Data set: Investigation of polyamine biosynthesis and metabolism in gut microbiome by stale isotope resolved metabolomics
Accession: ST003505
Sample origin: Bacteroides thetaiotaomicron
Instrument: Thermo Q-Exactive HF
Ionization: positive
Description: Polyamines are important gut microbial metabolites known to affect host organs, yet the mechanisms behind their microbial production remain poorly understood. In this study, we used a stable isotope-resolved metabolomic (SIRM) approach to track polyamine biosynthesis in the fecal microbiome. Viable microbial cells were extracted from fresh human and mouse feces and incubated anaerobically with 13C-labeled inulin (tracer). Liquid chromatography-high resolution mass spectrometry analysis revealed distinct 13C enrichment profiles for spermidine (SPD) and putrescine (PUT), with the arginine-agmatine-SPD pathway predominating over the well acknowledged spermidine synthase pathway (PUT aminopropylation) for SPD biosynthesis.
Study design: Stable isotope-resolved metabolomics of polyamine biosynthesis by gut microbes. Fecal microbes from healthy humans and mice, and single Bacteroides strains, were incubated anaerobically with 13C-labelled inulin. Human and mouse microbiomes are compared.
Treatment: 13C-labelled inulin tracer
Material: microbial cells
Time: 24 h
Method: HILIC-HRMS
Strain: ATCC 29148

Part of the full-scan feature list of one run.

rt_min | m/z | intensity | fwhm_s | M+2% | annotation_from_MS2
9.39 | 104.071 | 5.3e6 | 21 | - | C4H10NO2+
9.39 | 229.130 | 3.7e6 | 15 | - |
9.40 | 90.056 | 6.7e7 | 3 | - |
9.42 | 132.077 | 4.0e7 | 4 | - |
9.44 | 129.066 | 1.7e7 | 8 | - | C5H9N2O2+
9.44 | 100.076 | 1.1e7 | 4 | - |
9.44 | 219.098 | 3.0e6 | 16 | - | C8H15N2O5+
9.44 | 217.130 | 2.8e6 | 14 | - |
9.45 | 120.066 | 3.6e6 | 6 | - |
9.48 | 132.066 | 2.8e6 | 12 | - |
9.53 | 90.056 | 1.8e7 | 7 | - |
9.56 | 100.076 | 1.1e7 | 8 | - |
9.56 | 147.077 | 6.6e6 | 12 | 1 | C5H10N2O3 [M+H]+
9.56 | 285.654 | 5.8e6 | 13 | - |
9.56 | 130.159 | 5.4e6 | 32 | - |
9.56 | 120.066 | 5.1e6 | 6 | - | C4H10NO3+
9.57 | 118.087 | 4.2e6 | 15 | - |
9.59 | 87.045 | 6.3e6 | 6 | - |
9.63 | 100.076 | 1.0e7 | 3 | - |
9.64 | 286.151 | 1.6e7 | 12 | - |
9.64 | 86.061 | 8.2e6 | 6 | - |
9.68 | 130.050 | 5.0e6 | 19 | - |
9.68 | 258.145 | 3.8e6 | 14 | - | C11H20N3O4+
9.69 | 104.071 | 9.7e7 | 7 | - | C4H10NO2+
9.69 | 148.061 | 5.2e7 | 14 | - | C5H10NO4+
9.69 | 87.045 | 1.6e7 | 7 | - |
9.69 | 100.076 | 1.1e7 | 7 | - |
9.69 | 118.087 | 4.4e6 | 4 | - |
9.69 | 132.077 | 3.0e6 | 8 | - | C4H10N3O2+
9.75 | 86.061 | 1.7e7 | 7 | - |
9.76 | 146.093 | 4.8e6 | 7 | - | 4-guanidinobutanoic acid, C5H11N3O2 [M+H]+
9.76 | 134.045 | 2.8e6 | 12 | - | C4H7NO4 [M+H]+
9.79 | 86.061 | 2.0e7 | 2 | - | C4H8NO+
9.80 | 87.045 | 2.5e7 | 3 | - |
9.80 | 245.113 | 4.2e6 | 16 | - |
9.83 | 104.071 | 1.8e8 | 8 | - | C4H10NO2+
9.83 | 266.124 | 7.8e6 | 18 | 2 | C10H20NO7+
9.84 | 86.061 | 2.4e7 | 5 | - | C4H8NO+
9.89 | 87.045 | 3.5e7 | 2 | - |
9.89 | 118.087 | 5.6e6 | 12 | - |
9.90 | 86.061 | 3.1e7 | 2 | - |
9.90 | 69.034 | 3.2e6 | 2 | - |
9.92 | 104.071 | 2.3e8 | 13 | 1 | C4H10NO2+
9.94 | 100.076 | 1.0e7 | 2 | - |
9.96 | 118.087 | 7.5e6 | 4 | - |
9.96 | 244.166 | 6.1e6 | 20 | - | C11H22N3O3+
9.99 | 86.061 | 2.2e7 | 5 | - |
10.00 | 118.087 | 7.5e6 | 5 | - |
10.04 | 134.045 | 6.7e6 | 8 | - | C4H7NO4 [M+H]+
10.04 | 227.114 | 3.2e6 | 14 | - | Carnosine, C9H14N4O3 [M+H]+
10.05 | 100.076 | 1.0e7 | 7 | - |
10.05 | 106.050 | 4.4e6 | 7 | - |
10.07 | 165.100 | 7.2e6 | 4 | - |
10.09 | 118.087 | 5.9e6 | 26 | - |
10.13 | 76.040 | 4.9e6 | 5 | - |
10.14 | 203.114 | 5.1e6 | 12 | - | C7H15N4O3+
10.15 | 100.076 | 1.1e7 | 7 | - |
10.15 | 59.061 | 2.8e6 | 2 | - |
10.16 | 329.193 | 4.8e7 | 13 | - | C13H25N6O4+
10.16 | 165.100 | 1.6e7 | 8 | - |
10.16 | 301.187 | 1.0e7 | 12 | 1 |
10.16 | 136.590 | 3.6e6 | 12 | - |
10.16 | 248.161 | 3.2e6 | 13 | - | C10H22N3O4+
10.16 | 272.172 | 2.9e6 | 17 | 2 | C11H22N5O3+
10.18 | 76.040 | 3.5e6 | 4 | - |
10.19 | 87.045 | 6.2e6 | 2 | - |
10.21 | 100.076 | 1.0e7 | 2 | - |
10.22 | 86.061 | 3.6e6 | 8 | - |
10.23 | 59.061 | 3.0e6 | 5 | - |
10.24 | 165.100 | 1.3e7 | 6 | - |
10.30 | 176.103 | 4.6e7 | 13 | - | Citrulline, C6H13N3O3 [M+H]+
10.30 | 159.077 | 9.1e6 | 13 | 1 | C6H11N2O3+
10.30 | 118.061 | 2.9e6 | 5 | - |
10.33 | 246.156 | 1.8e7 | 13 | - | C9H20N5O3+
10.37 | 218.150 | 1.3e7 | 13 | - | C9H20N3O3+
10.41 | 100.076 | 1.1e7 | 17 | - |
10.43 | 59.061 | 3.3e6 | 11 | - |
10.48 | 59.061 | 3.1e6 | 2 | - |
10.57 | 104.071 | 5.6e6 | 15 | - | C4H10NO2+
10.61 | 100.076 | 1.0e7 | 7 | - |
10.61 | 118.087 | 3.7e6 | 7 | - |
10.61 | 59.061 | 3.2e6 | 8 | - |
10.69 | 118.087 | 3.7e6 | 5 | - |
10.70 | 100.076 | 1.0e7 | 3 | - |
10.72 | 59.061 | 3.4e6 | 8 | - |
10.74 | 100.076 | 9.8e6 | 6 | - |
10.75 | 102.128 | 1.0e7 | 209 | - | C6H16N+
10.78 | 118.087 | 3.3e6 | 3 | - |
10.78 | 59.061 | 3.3e6 | 3 | - |
10.82 | 104.071 | 3.6e6 | 10 | - | C4H10NO2+
10.84 | 88.076 | 7.8e6 | 40 | - |
10.84 | 59.061 | 3.9e6 | 6 | - |
10.86 | 100.076 | 1.1e7 | 4 | - |
10.86 | 286.151 | 6.7e6 | 12 | 1 | C11H20N5O4+
10.86 | 262.151 | 5.7e6 | 11 | 1 |
10.86 | 272.135 | 4.2e6 | 12 | 2 |
10.87 | 234.145 | 3.3e6 | 10 | 1 |
10.94 | 304.162 | 3.5e6 | 9 | - |
10.95 | 100.076 | 1.1e7 | 13 | - |
10.95 | 118.087 | 3.7e6 | 17 | - |
10.95 | 59.061 | 3.7e6 | 5 | - |
11.02 | 59.061 | 3.4e6 | 6 | - |
11.05 | 178.017 | 3.5e6 | 11 | 4 | C5H8NO4S+
11.10 | 100.076 | 1.1e7 | 3 | - |
11.14 | 223.075 | 3.3e6 | 13 | 5 |
11.15 | 232.141 | 4.9e6 | 14 | - |
11.25 | 88.076 | 7.9e6 | 7 | - |
11.25 | 190.119 | 4.3e6 | 12 | - |
11.27 | 218.125 | 1.7e7 | 12 | - | C7H16N5O3+
11.29 | 100.076 | 1.1e7 | 8 | - |
11.30 | 118.087 | 4.0e6 | 10 | - |
11.44 | 100.076 | 1.1e7 | 3 | - |
11.44 | 88.076 | 7.6e6 | 1 | - |
11.49 | 59.061 | 3.7e6 | 3 | - |
11.53 | 88.076 | 7.5e6 | 4 | - |
11.54 | 118.087 | 4.1e6 | 5 | - |
11.55 | 59.061 | 3.8e6 | 4 | - |
11.61 | 59.061 | 3.9e6 | 6 | - |
11.61 | 100.076 | 1.1e7 | 11 | - |
11.61 | 118.087 | 3.8e6 | 5 | - |
11.68 | 59.061 | 3.9e6 | 2 | - |
11.71 | 100.076 | 1.0e7 | 4 | - |
11.71 | 88.076 | 7.8e6 | 10 | - |
11.71 | 118.087 | 4.1e6 | 2 | - |
11.72 | 59.061 | 4.0e6 | 2 | - |
11.73 | 59.061 | 3.7e6 | 2 | - |
11.74 | 88.076 | 7.5e6 | 3 | - |
11.76 | 118.087 | 3.9e6 | 4 | - |
11.79 | 59.061 | 3.9e6 | 2 | - |
11.80 | 100.076 | 1.0e7 | 2 | - |
11.85 | 59.061 | 4.0e6 | 3 | - |
11.86 | 59.061 | 3.9e6 | 1 | - |
11.88 | 100.076 | 1.1e7 | 6 | - |
11.88 | 118.087 | 3.9e6 | 8 | - |
11.88 | 59.061 | 3.8e6 | 3 | - |
11.92 | 100.076 | 1.1e7 | 2 | - |
11.92 | 88.076 | 7.9e6 | 3 | - |
11.93 | 383.400 | 6.8e6 | 259 | - | C24H51N2O+
11.99 | 100.076 | 1.1e7 | 5 | - |
11.99 | 118.087 | 4.1e6 | 4 | - |
12.03 | 88.076 | 8.1e6 | 21 | - |
12.04 | 59.061 | 4.0e6 | 2 | - |
12.04 | 104.071 | 2.8e6 | 3 | - |
12.05 | 59.061 | 3.9e6 | 1 | - |
12.11 | 104.071 | 2.8e6 | 3 | - | C4H10NO2+
12.12 | 100.076 | 1.1e7 | 8 | - |
12.12 | 118.087 | 4.1e6 | 7 | - |
12.12 | 59.061 | 4.0e6 | 2 | - |
12.14 | 118.087 | 4.1e6 | 1 | - |
12.14 | 59.061 | 4.1e6 | 3 | - |
12.14 | 128.071 | 3.3e6 | 3 | - | C6H10NO2+
12.14 | 104.071 | 2.9e6 | 2 | - | C4H10NO2+
12.15 | 59.061 | 4.2e6 | 1 | - |
12.17 | 277.103 | 3.1e6 | 12 | - |
12.17 | 100.076 | 1.1e7 | 5 | - |
12.17 | 104.071 | 2.8e6 | 5 | - | C4H10NO2+
12.22 | 59.061 | 4.3e6 | 5 | - |
12.23 | 128.071 | 5.0e6 | 5 | 4 | C6H10NO2+
12.23 | 118.087 | 4.1e6 | 5 | - |
12.28 | 118.087 | 4.0e6 | 3 | - |
12.29 | 59.061 | 4.4e6 | 4 | - |
12.33 | 59.061 | 4.1e6 | 2 | - |
12.33 | 118.087 | 4.0e6 | 2 | - |
12.37 | 59.061 | 4.4e6 | 2 | - |
12.37 | 88.076 | 8.0e6 | 9 | - |
12.37 | 118.087 | 4.2e6 | 5 | - |
12.41 | 59.061 | 4.2e6 | 4 | - |
12.45 | 59.061 | 4.2e6 | 2 | - |
12.46 | 118.087 | 4.5e6 | 7 | - |
12.49 | 100.076 | 1.1e7 | 14 | - |
12.49 | 88.076 | 7.9e6 | 6 | - |
12.52 | 59.061 | 4.2e6 | 2 | - |
12.54 | 88.076 | 6.6e6 | 2 | - |
12.58 | 59.061 | 4.3e6 | 3 | - |
12.63 | 118.087 | 4.1e6 | 7 | - |
12.64 | 88.076 | 7.8e6 | 1 | - |
12.64 | 59.061 | 4.7e6 | 3 | - |
12.66 | 226.155 | 2.3e7 | 19 | - | C11H20N3O2+
12.70 | 88.076 | 7.9e6 | 7 | - |
12.71 | 227.158 | 2.8e6 | 19 | - |
12.72 | 118.087 | 4.1e6 | 3 | - |
12.75 | 59.061 | 4.8e6 | 3 | - |
12.75 | 100.076 | 1.2e7 | 8 | - |
12.77 | 59.061 | 4.2e6 | 2 | - |
12.81 | 100.076 | 1.1e7 | 1 | - |
12.82 | 88.076 | 8.3e6 | 5 | - |
12.85 | 118.087 | 4.1e6 | 4 | - |
12.87 | 100.076 | 1.1e7 | 4 | - |
12.87 | 59.061 | 4.4e6 | 4 | - |
12.88 | 215.016 | 3.7e6 | 24 | - |
12.92 | 88.076 | 8.1e6 | 7 | - |
12.92 | 59.061 | 4.7e6 | 2 | - |
12.93 | 100.076 | 1.1e7 | 7 | - |
12.93 | 118.087 | 4.5e6 | 11 | - |
12.96 | 59.061 | 4.0e6 | 1 | - |
13.00 | 59.061 | 4.3e6 | 2 | - |
13.03 | 59.061 | 4.3e6 | 4 | - |
13.10 | 88.076 | 8.0e6 | 5 | - |
13.10 | 59.061 | 4.5e6 | 4 | - |
13.15 | 100.076 | 1.1e7 | 7 | - |
13.15 | 59.061 | 4.5e6 | 2 | - |
13.15 | 118.087 | 4.2e6 | 3 | - |
13.18 | 118.087 | 4.0e6 | 1 | - |
13.22 | 100.076 | 1.1e7 | 11 | - |
13.22 | 118.087 | 4.1e6 | 8 | - |
13.23 | 59.061 | 4.3e6 | 5 | - |
13.28 | 59.061 | 4.6e6 | 2 | - |
13.30 | 175.144 | 3.5e6 | 16 | - | C8H19N2O2+
13.38 | 88.076 | 8.2e6 | 15 | - |
13.40 | 121.065 | 4.7e6 | 7 | - | C8H9O+
13.47 | 59.061 | 4.3e6 | 3 | - |
13.48 | 118.087 | 4.2e6 | 20 | - |
13.49 | 100.076 | 1.2e7 | 16 | - |
13.49 | 88.076 | 8.5e6 | 6 | - |
13.49 | 121.065 | 6.3e6 | 7 | - |
13.49 | 138.091 | 5.0e6 | 10 | - | C8H12NO+
13.51 | 138.091 | 4.7e6 | 2 | - |
13.55 | 102.128 | 5.1e6 | 5 | - |
13.55 | 59.061 | 4.6e6 | 3 | - |
13.57 | 88.076 | 7.4e6 | 3 | - |
13.57 | 59.061 | 4.4e6 | 4 | - |
13.60 | 104.107 | 2.2e7 | 2 | - |
13.60 | 121.065 | 6.7e6 | 8 | - |
13.60 | 138.091 | 5.3e6 | 5 | - |
13.61 | 59.061 | 4.4e6 | 2 | - |
13.63 | 138.091 | 5.1e6 | 6 | - |
13.64 | 59.061 | 4.4e6 | 4 | - |
13.65 | 102.128 | 5.2e6 | 32 | - |
13.67 | 100.076 | 1.1e7 | 9 | - |
13.67 | 121.065 | 5.6e6 | 5 | - | C8H9O+
13.72 | 105.111 | 6.0e6 | 3 | - |
13.72 | 59.061 | 4.8e6 | 13 | - |
13.75 | 200.139 | 9.2e6 | 21 | - | C9H18N3O2+
13.75 | 118.087 | 4.0e6 | 5 | - |
13.75 | 105.111 | 7.9e6 | 3 | - |
13.78 | 203.150 | 3.8e6 | 16 | 2 |
13.82 | 118.087 | 4.1e6 | 2 | - |
13.83 | 104.107 | 1.4e8 | 18 | - |
13.84 | 109.124 | 6.0e6 | 17 | - |
13.85 | 100.076 | 1.1e7 | 11 | - |
13.85 | 118.087 | 3.7e6 | 2 | - |
13.87 | 118.087 | 3.6e6 | 1 | - |
13.92 | 118.087 | 3.8e6 | 3 | - |
13.97 | 59.061 | 4.6e6 | 6 | - |
13.98 | 118.087 | 3.9e6 | 1 | - |
14.00 | 59.061 | 4.6e6 | 5 | - |
14.00 | 100.076 | 1.1e7 | 6 | - |
14.00 | 118.087 | 4.0e6 | 1 | - |
14.09 | 118.087 | 4.0e6 | 6 | - |
14.12 | 59.061 | 5.0e6 | 6 | - |
14.12 | 118.087 | 4.3e6 | 15 | - |
14.13 | 88.076 | 8.2e6 | 11 | - |
14.16 | 151.626 | 3.9e6 | 11 | - |
14.20 | 151.626 | 3.7e6 | 2 | - |
14.27 | 88.076 | 7.7e6 | 3 | - |
14.30 | 189.160 | 6.0e6 | 16 | - | Nepsilon,nepsilon,nepsilon-trimethyllysine, C9H20N2O2 [M+H]+
14.34 | 88.076 | 8.3e6 | 6 | - |
14.34 | 102.128 | 5.2e6 | 19 | - |
14.36 | 118.087 | 4.0e6 | 2 | - |
14.40 | 59.061 | 4.8e6 | 14 | - |
14.48 | 59.061 | 4.9e6 | 7 | - |
14.54 | 102.128 | 5.1e6 | 113 | - |
14.54 | 118.087 | 4.5e6 | 16 | - |
14.55 | 100.076 | 1.2e7 | 32 | - |
14.61 | 133.097 | 6.1e7 | 23 | - | C5H13N2O2+
14.61 | 116.071 | 2.1e7 | 12 | - | C5H10NO2+
14.61 | 115.087 | 7.4e6 | 12 | - | C5H11N2O+
14.61 | 134.101 | 3.7e6 | 23 | - |
14.62 | 100.076 | 1.2e7 | 2 | - |
14.62 | 114.055 | 6.6e6 | 8 | - | C5H8NO2+
14.67 | 118.087 | 4.4e6 | 6 | - |
14.67 | 114.055 | 6.3e6 | 2 | - |
14.74 | 116.071 | 1.6e7 | 9 | - | C5H10NO2+
14.74 | 59.061 | 4.8e6 | 14 | - |
14.75 | 100.076 | 1.2e7 | 30 | - |
14.75 | 118.087 | 4.6e6 | 2 | - |
14.77 | 88.076 | 7.6e6 | 4 | - |
14.83 | 88.076 | 8.7e6 | 26 | - |
14.83 | 118.087 | 4.3e6 | 7 | - |
14.96 | 59.061 | 4.4e6 | 5 | - |
15.03 | 59.061 | 4.6e6 | 4 | - |
15.04 | 116.071 | 5.4e6 | 15 | - |
15.08 | 59.061 | 4.6e6 | 2 | - |
15.11 | 118.087 | 4.4e6 | 19 | - |
15.20 | 254.161 | 3.9e7 | 28 | - |
15.20 | 100.076 | 1.2e7 | 8 | - |
15.20 | 59.061 | 4.5e6 | 5 | - |
15.23 | 255.165 | 4.6e6 | 28 | - |
15.24 | 88.076 | 8.3e6 | 6 | - |
15.25 | 59.061 | 4.3e6 | 1 | - |
15.25 | 118.087 | 4.1e6 | 1 | - |
15.28 | 112.087 | 6.4e6 | 27 | - | C5H9N3 [M+H]+
15.28 | 59.061 | 4.6e6 | 2 | - |
15.30 | 88.076 | 8.3e6 | 3 | - |
15.31 | 59.061 | 4.6e6 | 5 | - |
15.37 | 59.061 | 4.1e6 | 3 | - |
15.39 | 88.076 | 8.2e6 | 9 | - |
15.46 | 100.076 | 1.2e7 | 31 | - |
15.46 | 118.087 | 4.3e6 | 14 | - |
15.46 | 59.061 | 4.0e6 | 2 | - |
15.47 | 88.076 | 6.6e6 | 3 | - |
15.50 | 59.061 | 4.5e6 | 4 | - |
15.52 | 118.087 | 3.9e6 | 2 | - |
15.55 | 59.061 | 4.2e6 | 2 | - |
15.58 | 118.087 | 4.5e6 | 3 | - |
15.58 | 59.061 | 4.6e6 | 2 | - |
15.61 | 59.061 | 4.2e6 | 2 | - |
15.65 | 88.076 | 8.0e6 | 5 | - |
15.66 | 118.087 | 4.5e6 | 5 | - |
15.70 | 59.061 | 4.4e6 | 6 | - |
15.72 | 118.087 | 4.0e6 | 2 | - |
15.74 | 133.097 | 2.9e6 | 3 | - |
15.76 | 84.081 | 4.4e6 | 2 | - |
15.79 | 147.113 | 3.2e7 | 4 | - |
15.79 | 128.071 | 4.0e6 | 3 | - | C6H10NO2+
15.80 | 59.061 | 3.8e6 | 4 | - |
15.80 | 270.156 | 3.5e6 | 31 | - | C11H20N5O3+
15.81 | 88.076 | 8.3e6 | 32 | - |
15.83 | 84.081 | 1.2e7 | 2 | - |
15.86 | 118.087 | 4.5e6 | 7 | - |
15.88 | 102.092 | 5.3e6 | 3 | - |
15.91 | 84.081 | 3.2e7 | 5 | - |
15.94 | 147.113 | 9.6e7 | 8 | - |
15.94 | 100.076 | 1.3e7 | 10 | - |
15.94 | 102.092 | 7.6e6 | 4 | - |
15.94 | 118.087 | 4.6e6 | 3 | - |
15.94 | 99.092 | 4.0e6 | 4 | - | C5H11N2+
15.97 | 147.113 | 9.9e7 | 10 | - |
15.97 | 128.071 | 2.4e7 | 19 | - | C6H10NO2+
15.97 | 130.086 | 1.5e7 | 18 | - |
15.97 | 100.076 | 1.3e7 | 2 | - |
15.97 | 102.092 | 8.2e6 | 11 | - |
15.97 | 118.087 | 4.6e6 | 2 | - |
15.98 | 99.092 | 4.1e6 | 3 | - |
16.01 | 84.081 | 3.9e7 | 7 | - |
16.01 | 99.092 | 4.0e6 | 6 | - | C5H11N2+
16.05 | 84.081 | 3.3e7 | 3 | - |
16.08 | 118.087 | 4.7e6 | 6 | - |
16.10 | 118.087 | 4.6e6 | 5 | - |
16.12 | 84.081 | 2.4e7 | 4 | - |
16.13 | 59.061 | 4.0e6 | 5 | - |
16.16 | 102.092 | 4.3e6 | 1 | - |
16.18 | 147.113 | 3.4e7 | 2 | - |
16.19 | 84.081 | 1.5e7 | 3 | - |
16.22 | 84.081 | 1.3e7 | 3 | - |
16.22 | 128.071 | 8.1e6 | 5 | - | C6H10NO2+
16.22 | 147.113 | 2.7e7 | 1 | - |
16.23 | 59.061 | 3.9e6 | 2 | - |
16.28 | 84.081 | 9.9e6 | 4 | - |
16.29 | 100.076 | 1.2e7 | 20 | - |
16.29 | 228.146 | 9.1e6 | 25 | - | C9H18N5O2+
16.29 | 118.087 | 4.2e6 | 8 | - |
16.30 | 88.076 | 8.0e6 | 5 | - |
16.30 | 59.061 | 4.0e6 | 5 | - |
16.31 | 147.113 | 1.8e7 | 9 | - |
16.31 | 128.071 | 4.8e6 | 4 | - | C6H10NO2+
16.32 | 88.076 | 7.8e6 | 1 | - |
16.35 | 59.061 | 3.8e6 | 3 | - |
16.36 | 88.076 | 7.8e6 | 2 | - |
16.38 | 84.081 | 4.6e6 | 7 | - |
16.39 | 128.071 | 3.3e6 | 7 | - | C6H10NO2+
16.42 | 88.076 | 8.0e6 | 10 | - |
16.42 | 59.061 | 4.0e6 | 6 | - |
16.44 | 118.087 | 4.2e6 | 9 | - |
16.48 | 102.128 | 4.5e6 | 11 | - | C6H16N+
16.50 | 147.113 | 7.5e6 | 9 | - |
16.54 | 118.087 | 4.2e6 | 3 | - |
16.55 | 88.076 | 7.7e6 | 2 | - |
16.57 | 100.076 | 1.2e7 | 6 | - |
16.59 | 59.061 | 3.8e6 | 2 | - |
16.60 | 118.087 | 3.8e6 | 3 | - |
16.62 | 118.087 | 4.2e6 | 8 | - |
16.63 | 88.076 | 7.9e6 | 6 | - |
16.63 | 59.061 | 4.0e6 | 7 | - |
16.65 | 100.076 | 1.1e7 | 11 | - |
16.67 | 175.119 | 9.9e6 | 20 | - | Arginine, C6H14N4O2 [M+H]+
16.74 | 88.076 | 7.4e6 | 2 | - |
16.75 | 59.061 | 3.7e6 | 3 | - |
16.76 | 88.076 | 7.7e6 | 4 | - |
16.76 | 59.061 | 3.7e6 | 1 | - |
16.78 | 118.087 | 4.1e6 | 3 | - |
16.81 | 118.087 | 4.1e6 | 7 | - |
16.82 | 59.061 | 3.8e6 | 3 | - |
16.83 | 100.076 | 1.1e7 | 3 | - |
16.83 | 88.076 | 7.7e6 | 3 | - |
16.84 | 88.076 | 7.3e6 | 1 | - |
16.88 | 59.061 | 3.4e6 | 4 | - |
16.92 | 88.076 | 7.2e6 | 2 | - |
16.93 | 88.076 | 7.5e6 | 4 | - |
16.95 | 59.061 | 3.5e6 | 2 | - |
17.02 | 59.061 | 3.6e6 | 2 | - |
17.04 | 88.076 | 7.5e6 | 3 | - |
17.08 | 59.061 | 3.4e6 | 2 | - |
17.09 | 100.076 | 1.1e7 | 11 | - |
17.09 | 59.061 | 3.5e6 | 9 | - |
17.14 | 88.076 | 7.8e6 | 7 | - |
17.14 | 118.087 | 4.1e6 | 16 | - |
17.17 | 59.061 | 3.0e6 | 1 | - |
17.20 | 118.087 | 4.0e6 | 1 | - |
17.25 | 100.076 | 1.1e7 | 1 | - |
